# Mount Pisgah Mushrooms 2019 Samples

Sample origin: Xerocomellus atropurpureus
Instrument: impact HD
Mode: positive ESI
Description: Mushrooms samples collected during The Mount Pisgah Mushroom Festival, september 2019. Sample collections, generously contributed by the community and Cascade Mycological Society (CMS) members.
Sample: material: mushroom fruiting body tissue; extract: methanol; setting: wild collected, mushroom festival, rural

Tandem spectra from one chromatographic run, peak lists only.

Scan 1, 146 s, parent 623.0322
623.0308 100
559.0134 4
558.0146 31
541.0031 11
540.0040 92
478.9832 4
477.9853 36
475.9898 20
457.9780 7
455.9834 17
415.9659 15
413.9700 15
395.9562 5
393.9639 21
373.9543 5
353.9478 6
351.9521 8
331.9443 10
291.9282 4
289.9317 7
287.9355 4
269.9253 4

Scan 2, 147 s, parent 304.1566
302.1764 6
287.1263 3
205.0808 6
189.0545 10
188.0526 100
170.0393 10
160.0731 5
160.0562 5
159.0710 56
156.0565 3
147.0403 3
146.0387 38
144.0587 33
142.0432 7
132.0582 21
130.0430 10
129.0813 4
118.0421 5
110.0445 4
86.0691 4
72.0517 11
70.0356 7

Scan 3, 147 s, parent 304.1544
302.1771 5
287.1259 5
205.0799 7
189.0549 10
188.0518 100
170.0406 27
160.0744 13
160.0564 7
159.0713 99
146.0385 33
144.0597 47
142.0434 14
133.0600 6
132.0586 48
130.0417 14
129.0793 7
118.0407 6
116.0470 5
110.0457 10
84.0528 4
72.0520 10
70.0360 6

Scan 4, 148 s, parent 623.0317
623.0306 100
559.0181 4
558.0161 22
541.0077 9
540.0037 85
478.9867 4
477.9861 27
475.9883 19
457.9751 5
455.9805 17
415.9666 9
413.9717 9
393.9631 15
351.9506 4
331.9425 9
291.9272 5
287.9366 4
269.9253 4

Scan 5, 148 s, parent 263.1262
198.0947 3
176.0383 3
170.0989 3
162.0348 3
160.0575 3
156.0085 3
146.0378 3
144.0605 4
144.0237 4
137.9994 4
130.0419 4
129.0793 5
121.0628 4
120.0567 100
117.0469 3
116.0463 22
110.0458 5
105.0436 8
103.0285 11
93.0426 4
84.0523 5
70.0361 6

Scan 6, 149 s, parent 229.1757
216.0728 2
160.0557 20
144.0590 7
142.0421 3
132.0576 10
132.0203 4
122.0468 3
118.0424 3
115.0635 8
105.0440 6
99.0355 4
98.0335 51
87.0348 3
86.0330 100
70.0355 6

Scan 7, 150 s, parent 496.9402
461.7694 23
400.2599 20
337.1402 36
325.1756 38
298.1275 16
272.1591 18
227.1059 22
226.1409 44
226.1028 100
215.1246 22
200.1196 20
198.1075 33
197.1105 22
187.0878 18
169.1128 16
136.0528 19
129.0789 54
120.0565 16
110.0473 18
102.0292 53
86.0695 40
70.0347 20

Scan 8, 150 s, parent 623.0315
623.0324 100
558.0133 26
541.0058 10
540.0045 81
478.9809 5
477.9832 27
475.9898 16
457.9821 6
455.9813 14
415.9644 11
413.9693 10
395.9571 4
393.9618 20
351.9529 6
331.9451 11
289.9308 5
287.9317 5

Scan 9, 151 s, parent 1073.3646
603.2255 8
585.2153 7
549.1915 8
477.1713 9
472.1824 26
471.1815 100
469.1615 7
454.1722 14
453.1704 48
435.1604 12
375.1373 7
337.1182 16
303.1115 8
297.1225 12
279.1108 20
261.0983 21
233.1039 8
219.0845 14
197.0634 13
175.0423 8
117.0311 8
115.0150 9

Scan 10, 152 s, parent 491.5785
460.2675 34
459.2668 100
442.2392 45
373.1591 11
356.1314 10
345.1624 14
331.1666 10
314.1568 19
313.1552 94
258.0966 12
215.1237 10
214.0820 23
202.0805 24
199.0892 10
170.0403 21
159.0715 71
157.0554 33
136.0530 13
132.0569 14
130.0416 42
129.0795 25
70.0359 17

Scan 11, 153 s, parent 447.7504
359.1961 6
353.2221 16
342.1674 7
336.1950 8
327.1839 27
326.6816 69
278.1528 25
243.1194 13
215.1230 42
209.0754 7
204.0881 8
203.0854 100
197.1123 11
185.0733 6
181.0774 6
169.1129 11
136.0537 7
129.0795 10
110.0470 7
102.0307 7
86.0690 40
70.0359 22

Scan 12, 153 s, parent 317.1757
317.1740 100
315.2166 21
272.1562 11
256.1422 12
255.1310 16
235.0910 8
200.0682 10
188.0529 7
185.0794 7
175.1016 18
144.0584 7
130.0414 8
129.0801 8
120.0568 30
115.0622 10
110.0468 19
106.0472 9
105.0446 26
86.0695 9
84.0527 9
72.0515 10
70.0352 11

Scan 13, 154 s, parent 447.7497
445.1556 27
389.2115 17
326.6817 20
277.0938 19
249.1436 20
226.1390 33
217.0677 22
215.1213 21
203.0856 100
201.1048 18
189.0731 43
185.0770 30
173.0759 25
169.1138 17
161.0766 35
136.0528 33
129.0795 44
120.0564 25
116.0459 35
110.0460 20
86.0691 55
70.0361 40

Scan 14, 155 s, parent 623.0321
623.0309 100
558.0133 27
541.0059 10
540.0029 82
478.9863 4
477.9846 35
475.9886 20
457.9815 5
455.9835 16
415.9645 12
413.9711 9
393.9646 16
373.9550 5
351.9494 7
331.9431 7
329.9482 4
289.9309 5

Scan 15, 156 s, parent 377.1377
377.1365 32
359.1250 5
244.0761 15
243.0731 100
216.0603 13
200.0642 8
198.0500 6
173.0719 3
172.0673 21
110.0469 3

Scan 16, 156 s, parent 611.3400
611.3392 68
498.2489 17
440.2508 28
439.2492 100
412.2592 6
411.2535 21
327.1629 19
326.1610 94
310.2010 29
302.1221 12
292.1889 11
284.1118 21
212.1306 8
211.1268 67
210.0809 6
209.0752 37
197.1110 42
183.1311 33
181.0788 8
173.0722 59
169.1135 41
70.0356 10

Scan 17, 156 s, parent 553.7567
520.2325 25
490.2255 11
485.2307 13
408.1800 11
381.2039 23
370.2008 25
284.1546 12
283.1639 41
264.0912 13
263.0893 100
235.0939 45
229.1039 13
228.1185 18
217.0797 22
215.1223 13
212.0843 12
201.1067 36
186.1055 21
183.0947 11
129.0788 50
120.0565 92
86.0688 50

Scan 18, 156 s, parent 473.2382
442.2713 100
407.1497 36
270.1539 28
244.0793 79
226.0678 31
216.0836 66
211.1283 26
201.1044 43
197.1138 32
185.1464 47
185.0752 30
183.1305 33
175.0985 30
171.0565 29
159.0702 30
157.0405 26
136.0534 96
129.0791 28
116.0468 41
86.0685 67
84.0529 25
70.0359 26

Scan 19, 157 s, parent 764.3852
764.3855 81
761.3073 10
584.3091 11
583.3072 27
555.3085 13
507.3011 13
506.2953 30
461.2031 10
460.1996 24
355.1822 9
325.2124 19
314.1291 6
307.2007 10
245.1010 6
241.0683 7
227.1426 17
227.0870 11
226.1395 100
199.0907 15
187.0893 9
185.0778 7
129.0788 39

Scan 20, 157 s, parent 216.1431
200.0551 5
170.1325 5
169.0552 23
159.0589 6
144.0587 14
140.1241 5
117.9532 4
109.9836 4
105.0442 16
102.0295 100
74.0310 37
71.0565 5

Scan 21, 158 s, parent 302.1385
285.1109 5
226.1176 14
171.0560 4
170.0403 10
160.0735 9
159.0713 100
144.0591 12
142.0443 10
139.0625 4
133.0611 5
132.0575 28
130.0423 12
129.0798 4
125.0467 5
116.0478 7
115.0293 5
114.0310 5
110.0468 5
105.0438 18
86.0682 3
84.0516 4
70.0363 6

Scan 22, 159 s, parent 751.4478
751.4475 100
733.4374 5
637.3773 10
508.3018 11
507.2989 31
490.2912 7
489.2884 26
399.1792 8
393.2263 10
376.2169 5
375.2151 24
357.2051 6
263.1467 18
245.1348 11
226.1031 9
217.1377 7
187.0897 14
149.0711 4
131.0584 36
114.0302 8
113.0462 6
86.0327 13

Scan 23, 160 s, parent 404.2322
371.2334 32
354.2059 19
336.1965 19
283.1635 84
272.1567 17
255.1326 34
243.1197 24
239.1355 24
215.1221 100
197.1105 30
188.0525 17
185.0795 24
183.1288 17
175.0999 25
169.1147 37
159.0715 19
136.0545 18
116.0480 18
110.0470 22
102.0301 16
86.0685 61
70.0354 49

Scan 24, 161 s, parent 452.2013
323.1544 5
274.0910 7
256.0774 16
220.1195 11
211.0532 4
200.0567 5
199.0540 37
181.0426 18
159.0690 4
156.0556 4
153.0447 23
146.0418 10
145.0390 100
136.0182 4
130.0273 15
127.0254 7
120.0547 4
110.0468 9
99.0289 39
86.0698 5
84.0168 6
70.0362 6

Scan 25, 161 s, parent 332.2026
330.2357 12
330.1726 17
315.1689 24
310.2008 23
289.0826 23
287.7003 27
287.1975 89
278.1944 12
271.0738 16
269.1495 24
216.0977 14
211.1273 23
183.1311 24
157.0603 12
156.0562 100
130.0405 12
120.0576 15
110.0470 68
105.0443 21
95.0332 29
86.0691 26
70.0360 33

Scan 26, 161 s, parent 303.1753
303.1747 4
280.1712 19
271.1636 3
258.1721 10
257.1670 100
250.1634 2
249.1649 3
248.1615 34
241.1553 4
240.1577 3
239.1561 16
234.1635 3
111.0468 3
110.0464 41
95.0343 4
93.0183 3
83.0329 3

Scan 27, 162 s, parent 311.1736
309.1693 4
288.1678 19
266.1703 18
265.1654 100
257.1641 4
256.1589 32
248.1527 4
247.1555 7
242.1616 3
198.1043 4
185.0768 4
162.0358 4
161.0302 3
156.0558 5
144.0594 3
130.0425 3
129.0783 4
120.0567 4
111.0484 4
110.0462 42
105.0448 7
95.0339 6

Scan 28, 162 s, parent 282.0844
225.1433 3
218.0644 12
213.1063 4
207.1319 7
201.0561 3
200.0528 29
190.0666 6
182.0411 16
173.0598 3
172.0562 25
165.1187 11
157.0441 8
154.0448 4
146.0390 3
144.0590 7
131.0266 4
130.0432 3
129.0459 4
121.0600 9
120.0567 100
105.0438 3
103.0284 13

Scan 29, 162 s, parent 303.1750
303.1712 6
280.1703 22
271.1631 7
258.1702 10
257.1673 100
249.1570 4
248.1612 46
248.1127 4
240.1585 5
239.1568 27
234.1602 6
230.1021 5
206.1006 11
180.1191 5
178.1050 5
156.9906 5
120.0549 4
110.0461 60
109.0384 5
95.0345 5
93.0182 5
83.0328 5

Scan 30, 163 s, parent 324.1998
322.1987 3
302.7053 3
302.2036 13
280.2021 7
279.7009 35
279.2001 100
271.1931 3
270.1945 19
250.1637 12
242.1551 3
241.1562 6
239.1601 12
237.1456 3
156.0558 5
154.1136 4
137.0239 6
129.0776 4
113.0466 8
111.0302 3
110.0471 35
95.0342 29
83.0325 5

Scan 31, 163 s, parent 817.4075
817.4088 42
815.4065 17
814.3801 12
631.8053 28
631.3101 38
630.8047 54
538.2397 11
460.2327 30
459.2329 100
442.1989 27
375.2046 14
374.1947 26
313.1207 14
258.1306 14
233.1094 11
226.1023 10
212.1320 11
211.1270 41
183.1311 29
159.0726 15
136.0535 15
86.0701 12

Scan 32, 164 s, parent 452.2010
274.0890 7
256.0786 7
199.0525 42
185.0808 7
181.0424 21
177.0135 7
159.0618 8
153.0451 15
146.0413 10
145.0394 100
136.0181 7
130.0266 22
129.0797 11
127.0251 7
120.0563 7
116.0471 8
110.0466 12
99.0294 34
86.0676 10
84.0528 7
84.0173 8
70.0363 8

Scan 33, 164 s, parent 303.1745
280.1680 12
279.1636 12
271.1631 7
270.1846 7
257.1659 82
256.1591 59
249.1633 8
248.1610 42
247.1536 19
240.1549 8
239.1565 50
234.1635 12
219.1334 7
162.0337 11
144.0595 8
143.0960 7
110.0465 100
109.0363 8
105.0449 16
95.0353 7
93.0182 7
84.0522 7

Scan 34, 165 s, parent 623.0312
623.0297 100
580.2842 5
579.2834 10
558.0150 34
541.0027 8
540.0043 77
477.9850 30
475.9893 16
457.9755 5
455.9826 13
415.9652 12
413.9740 7
393.9656 14
353.9495 4
351.9517 9
331.9448 9
215.1204 5
201.1047 4
173.1093 5
171.0933 4
143.0962 4
86.0696 6

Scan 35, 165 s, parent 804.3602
804.3585 49
802.3600 3
561.2128 3
560.2112 9
544.2059 6
543.2037 29
542.2008 100
541.2094 2
540.2065 8
525.1747 3
515.2084 7
514.2052 23
255.0624 3

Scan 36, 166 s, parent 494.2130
419.1779 15
365.1647 10
348.1383 13
330.1276 4
246.1119 6
245.1057 31
244.1209 5
227.0945 13
183.1316 6
169.1038 31
163.0057 5
162.0014 100
151.0903 26
143.9905 14
142.0091 5
133.0785 20
130.0277 4
129.0799 5
115.9919 17
110.0461 5
109.0760 11
86.0685 6

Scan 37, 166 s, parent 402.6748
401.1682 43
400.2727 78
400.1559 32
356.1467 41
352.1302 50
350.1063 39
269.1701 38
256.0515 59
255.0641 91
253.0498 54
251.1601 38
224.0417 32
188.0501 49
131.0585 51
130.0263 32
129.0787 95
116.0461 81
110.0450 62
97.0385 100
86.0690 85
70.0358 38
69.0407 34

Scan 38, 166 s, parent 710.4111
710.4129 8
622.0316 26
539.3248 9
538.3199 26
499.2536 13
498.2513 34
439.2457 6
425.2329 10
327.1653 19
326.1609 100
310.2030 13
302.1217 11
298.1640 9
284.1127 15
231.0836 8
213.1410 11
209.0755 26
197.1116 45
185.1463 9
173.0727 21
169.1138 42
70.0357 9

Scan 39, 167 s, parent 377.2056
343.1906 15
301.1460 10
284.1095 9
272.1105 14
263.1255 54
244.1151 9
232.0933 9
227.0859 23
226.1024 19
199.0897 20
186.1051 32
185.0777 10
166.0664 15
129.0791 100
120.0569 27
116.0452 9
105.0453 9
102.0292 11
86.0696 18
84.0530 30
72.0513 12
70.0350 23

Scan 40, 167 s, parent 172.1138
172.1137 50
155.0516 6
154.0674 7
111.0202 6
102.0313 6
88.0836 12
85.0005 100
84.0179 25

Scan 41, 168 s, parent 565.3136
565.3133 28
525.3006 27
423.2526 21
412.2090 18
376.2195 17
343.1911 25
326.1950 18
285.0051 23
272.1106 18
263.1246 57
244.1142 19
235.0962 21
227.0862 25
213.1052 18
197.1097 36
169.1125 23
159.0695 21
136.0541 22
129.0795 100
120.0565 37
86.0690 33
70.0367 24

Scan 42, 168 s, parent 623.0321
623.0312 100
558.0154 19
541.0071 10
540.0036 76
477.9847 30
475.9918 17
457.9783 5
455.9840 16
415.9655 8
413.9708 9
393.9644 15
351.9482 5
331.9434 6
159.0703 4
129.0789 5

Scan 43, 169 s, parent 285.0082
283.1533 4
267.1285 5
266.1250 25
239.1243 3
238.1314 4
224.1099 3
207.1359 3
196.1161 3
156.9924 4
155.9904 76
154.0266 3
144.0594 8
131.9909 3
129.9939 10
110.0367 6
109.0226 4
108.0193 100
105.0436 11
95.0590 4
93.0268 3
92.0230 77
65.0083 4

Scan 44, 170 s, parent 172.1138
172.1132 50
123.0675 14
121.9957 6
109.0503 5
103.0266 5
98.0342 8
88.0853 25
85.0009 100
71.0564 7
70.0353 4

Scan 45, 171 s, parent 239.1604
239.1595 72
221.1479 56
221.1146 7
197.0329 7
180.1380 12
179.1351 100
174.0480 6
170.0560 7
169.0790 15
167.0612 9
165.1180 7
152.0700 9
151.0658 87
130.0436 9
123.0681 17
121.0514 9
120.0565 9
110.0527 10
109.0506 99
105.0447 93
103.0270 11
79.0235 6

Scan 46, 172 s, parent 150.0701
106.0479 8
105.0446 100
105.0196 15
104.0329 4
103.0287 43
95.0226 8
80.0300 2
79.0261 21
77.0103 20

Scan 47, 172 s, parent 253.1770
253.1768 100
235.1646 8
207.1313 6
197.1103 3
194.1556 5
193.1524 20
184.0978 2
183.0944 32
181.0782 3
179.1364 3
179.1004 4
167.1368 3
166.0845 2
165.1181 3
165.0826 16
151.1017 4
137.0853 18
137.0507 2
124.0740 2
123.0682 33
105.0457 4
97.0494 5

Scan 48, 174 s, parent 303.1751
280.1712 16
271.1663 5
258.1707 7
257.1673 100
249.1622 3
248.1613 40
240.1570 3
239.1548 15
234.1624 5
213.0858 2
188.0528 3
156.0552 2
146.0388 2
144.0578 2
111.0483 4
110.0464 51
109.0377 3
105.0444 4
95.0345 3
93.0182 4
83.0337 5

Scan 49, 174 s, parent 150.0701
106.0480 11
105.0443 100
105.0191 13
104.0357 3
103.0288 46
95.0216 13
80.0303 3
79.0261 26
77.0111 22

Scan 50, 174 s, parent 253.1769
253.1774 100
251.1595 4
194.1575 2
193.1526 13
184.0956 6
183.0934 52
182.1048 2
181.0819 4
179.1368 2
167.1301 2
165.1183 4
165.0836 7
151.1041 4
137.0856 10
137.0475 4
124.0756 5
123.0692 22
110.0582 2
105.0440 7
97.0478 2
95.0339 5
91.0269 3

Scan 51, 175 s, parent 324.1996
322.2852 3
322.1631 4
302.7046 4
302.2033 19
280.2018 6
279.7000 25
279.1994 100
270.1946 16
250.1616 12
241.1581 5
239.1596 3
237.1072 3
181.0761 3
156.0573 4
154.1120 7
144.0603 3
130.0416 3
113.0453 5
110.0463 34
105.0439 5
95.0602 3
95.0340 23

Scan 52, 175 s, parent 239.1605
239.1601 20
222.1524 4
221.1488 27
221.1130 2
193.1518 3
180.1376 10
179.1356 100
151.0661 7
151.0308 2
124.0704 2
123.0677 24
110.0504 3
109.0511 19
91.0266 3

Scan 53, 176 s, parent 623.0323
623.0322 100
558.0154 28
541.0061 11
540.0032 81
494.0057 4
478.9839 4
477.9855 27
475.9904 16
457.9775 5
455.9828 17
415.9659 11
413.9713 10
393.9609 14
351.9525 6
331.9440 9
289.9332 4
287.9333 4

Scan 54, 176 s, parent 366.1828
366.1841 50
321.1792 17
320.1748 100
302.1618 13
285.1358 16
185.0777 10
178.0719 9
175.0560 12
174.0449 9
173.0397 64
164.0505 20
162.0359 15
161.0395 25
159.0679 9
149.0371 13
147.0228 26
144.0581 14
144.0231 17
136.0546 10
120.0547 18
110.0462 20
105.0455 27

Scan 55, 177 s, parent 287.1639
287.1640 100
267.1673 4
229.1832 5
228.1808 19
227.1382 9
214.1653 8
188.0516 3
166.0858 3
165.0830 19
158.0386 8
151.1023 6
146.0372 5
140.0868 3
130.0405 5
123.0681 22
114.0306 3
110.0444 3
106.0479 6
105.0443 99
103.0282 6
95.0315 3
79.0261 8

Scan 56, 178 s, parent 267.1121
265.1807 38
251.1619 11
233.1508 9
223.1661 10
198.1116 15
197.1102 100
195.0997 10
193.1163 14
185.0796 19
181.1532 10
179.0988 48
170.0535 9
151.0667 14
144.0589 24
138.0906 8
137.0857 40
135.0695 10
123.0684 18
121.0419 8
120.0562 8
105.0444 32
84.0523 10

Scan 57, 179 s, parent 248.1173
181.0792 6
161.0780 4
161.0579 2
160.0663 7
160.0303 2
159.0633 100
127.0886 8
122.0035 3
110.0804 2
109.0763 15
105.0449 4
104.9747 4
99.0547 4
97.0751 5
88.9780 14
86.9994 2
86.9614 3
75.9926 2
67.0251 2

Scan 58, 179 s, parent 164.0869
106.0480 8
105.0445 100
105.0192 8
104.0321 2
103.0287 21
95.0228 2
79.0261 12
77.0102 11

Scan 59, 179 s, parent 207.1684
207.1687 79
188.0882 5
138.0876 5
137.0850 100
132.0284 2
131.0266 5
122.0712 2
106.0477 10
105.0443 87
105.0197 3
104.0329 2
103.0290 23
96.0426 4
95.0335 4
79.0261 5

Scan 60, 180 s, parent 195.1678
195.1679 93
193.1519 3
193.1179 3
169.0607 3
166.1007 4
158.9764 3
153.0385 4
139.1007 5
135.0197 3
131.0633 3
126.0867 6
125.0836 100
125.0080 3
109.0508 3
107.0601 3
105.0434 12
98.0561 3
97.0502 19
84.0523 3
83.0327 8

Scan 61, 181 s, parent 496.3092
381.2392 12
353.2450 37
326.1992 13
302.1356 11
268.1519 62
240.1568 38
229.1383 15
215.1233 18
211.1300 27
185.0801 12
183.1303 100
169.1129 12
156.0572 13
155.0611 52
143.0955 13
129.0789 21
127.0628 19
116.0465 20
110.0479 18
86.0698 18
84.0169 15
70.0368 29

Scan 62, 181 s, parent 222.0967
204.1250 11
204.0837 5
176.1208 8
176.0478 5
164.1204 5
162.0439 4
152.0351 5
151.0305 14
148.0915 5
139.0158 5
137.0497 6
136.0148 5
108.0204 4
106.0451 9
105.0444 100
103.0285 20
84.0508 5
79.0275 6

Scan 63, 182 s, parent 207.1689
207.1684 98
138.0879 6
137.0850 100
96.0422 4
95.0340 7
